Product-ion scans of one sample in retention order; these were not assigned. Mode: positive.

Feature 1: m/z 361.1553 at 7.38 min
177.0538 100
149.0585 66
149.0941 60
81.0685 23
121.0645 22
193.0478 21
93.0703 20
178.0550 15
147.0421 15
131.0464 14

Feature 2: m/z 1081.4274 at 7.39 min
361.1639 100
379.1731 94
343.1550 32
177.0538 29
380.1763 23
362.1696 20
195.0652 16
344.1581 7
178.0574 4
381.1834 3

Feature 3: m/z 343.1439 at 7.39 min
149.0957 100
177.0547 86
93.0699 43
121.1003 27
159.0445 23
79.0536 17
131.0481 12
105.0707 10
178.0600 10
150.0965 8

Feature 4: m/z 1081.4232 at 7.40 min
379.1748 100
361.1653 94
343.1523 33
177.0556 24
380.1789 21
362.1691 20
195.0626 18
344.1575 7
541.2303 5

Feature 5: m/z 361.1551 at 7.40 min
177.0536 100
149.0950 65
149.0590 60
193.0470 30
121.0641 20
81.0703 20
131.0520 18
159.0461 15
93.0687 15
121.0958 14

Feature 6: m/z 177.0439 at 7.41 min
77.0388 100
103.0549 64
91.0540 63
131.0474 57
93.0692 54
105.0694 54
121.0641 40
79.0547 37
159.0428 21
132.0512 18

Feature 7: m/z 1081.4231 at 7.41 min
361.1665 100
379.1746 99
343.1538 41
177.0539 27
380.1813 26
362.1658 20
195.0647 17
344.1639 5
541.2267 5
381.1857 4

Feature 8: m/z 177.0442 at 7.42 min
77.0384 100
103.0540 85
91.0538 62
131.0493 55
105.0702 51
93.0705 47
121.0649 37
89.0380 28
79.0540 25
159.0437 21

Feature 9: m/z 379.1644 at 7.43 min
149.0592 100
177.0542 53
121.0644 28
150.0621 12
195.0650 12
167.0696 11
81.0691 9
178.0575 5
79.0527 5
105.0672 3

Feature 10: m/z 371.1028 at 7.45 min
177.0573 100
175.0380 42
137.0602 22
145.0307 20
159.0412 16
178.0580 14
201.0575 9
325.1071 9
251.1062 9
129.0675 8

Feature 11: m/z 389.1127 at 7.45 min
177.0543 100
178.0589 14
149.0608 11
145.0272 10
195.0647 6
137.0585 5
121.0642 4

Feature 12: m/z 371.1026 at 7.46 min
177.0538 100
175.0383 26
137.0583 26
159.0419 18
178.0554 15
307.0909 14
145.0292 12
247.0707 8
207.0688 7
219.0740 7

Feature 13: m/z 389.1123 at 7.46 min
177.0549 100
149.0581 14
145.0277 11
178.0609 11
195.0647 11
137.0583 4
121.0650 4

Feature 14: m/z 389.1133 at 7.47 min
177.0542 100
195.0670 11
149.0600 10
145.0290 10
178.0575 9
121.0627 5
175.0363 3

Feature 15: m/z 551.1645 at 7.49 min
177.0547 100
195.0654 36
179.0692 14
178.0578 10
371.1153 7
197.0823 5
196.0680 3
145.0302 3

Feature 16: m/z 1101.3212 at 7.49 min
389.1218 100
177.0544 73
371.1116 70
195.0653 32
390.1257 11
391.1272 11
178.0567 10
371.2030 9
372.1111 9
339.1021 5

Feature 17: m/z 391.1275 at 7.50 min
177.0545 100
178.0558 26
149.0602 14
145.0285 10
195.0661 8
179.0636 6
197.0846 4
227.1065 4
117.0328 3
121.0692 3

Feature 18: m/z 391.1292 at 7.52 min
177.0542 100
178.0584 18
149.0581 13
195.0646 12
145.0264 10
179.0677 7
161.0592 3
146.0300 3
121.0634 3
197.0756 3

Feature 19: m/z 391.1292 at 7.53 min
177.0544 100
178.0602 21
195.0661 16
149.0602 12
179.0687 11
145.0281 9
161.0601 5
121.0601 4
150.0706 3
151.0731 3

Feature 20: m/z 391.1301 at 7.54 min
177.0548 100
195.0673 21
178.0591 20
145.0287 12
149.0621 7
179.0696 5
151.0795 5
161.0565 5
121.0660 4
325.1131 4

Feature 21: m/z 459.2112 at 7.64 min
211.1685 100
193.1580 37
109.0998 36
135.1173 29
175.1499 19
119.0882 17
212.1692 15
151.1474 10
95.0842 9
123.0800 8

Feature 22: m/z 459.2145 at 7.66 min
211.1694 100
135.1167 40
109.1007 32
193.1608 27
175.1477 22
119.0823 22
212.1673 12
194.1588 10
83.0456 8
133.1002 7

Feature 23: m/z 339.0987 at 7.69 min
177.0537 100
145.0290 38
178.0591 11
117.0358 7
280.2682 6
179.0687 6
147.0470 5
149.0585 5
221.0821 5

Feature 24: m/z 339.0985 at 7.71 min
177.0539 100
145.0282 22
178.0571 12
117.0326 8
85.0275 8
146.0301 6
93.0649 5
168.0836 4
305.1111 4
97.0294 4

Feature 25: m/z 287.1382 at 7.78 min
205.1234 100
159.1175 54
177.1280 47
119.0869 28
223.1337 25
163.1078 19
160.1205 13
95.0861 11
149.1346 11
109.1034 11

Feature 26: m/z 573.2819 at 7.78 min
251.1278 100
269.1380 36
252.1327 11
287.1461 5
223.1347 5
205.1204 5
270.1486 4

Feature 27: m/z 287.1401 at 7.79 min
205.1230 100
177.1283 54
159.1166 49
119.0824 27
163.1115 17
145.0995 16
81.0698 15
223.1348 12
133.1023 11
187.1123 10

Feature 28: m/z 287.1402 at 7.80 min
205.1250 100
159.1169 66
177.1252 63
119.0859 38
83.0490 21
81.0703 19
93.0683 17
109.1004 17
187.1143 16
206.1263 15

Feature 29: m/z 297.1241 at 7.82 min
83.0496 100
163.0388 25
105.0340 17
125.0586 15
121.0655 14
177.0589 13
95.0492 12
181.0519 12
149.0583 11
97.0637 9

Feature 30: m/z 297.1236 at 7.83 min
83.0491 100
105.0353 19
177.0544 15
97.0640 12
81.0695 11
79.0530 10
69.0351 10
163.0418 9
123.0434 9
181.0522 9

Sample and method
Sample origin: Eremophila tietkensii
MS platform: micrOTOF-Q II
Phylogenetic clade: h11
Setting: eremean
Material: leaf extract
Study: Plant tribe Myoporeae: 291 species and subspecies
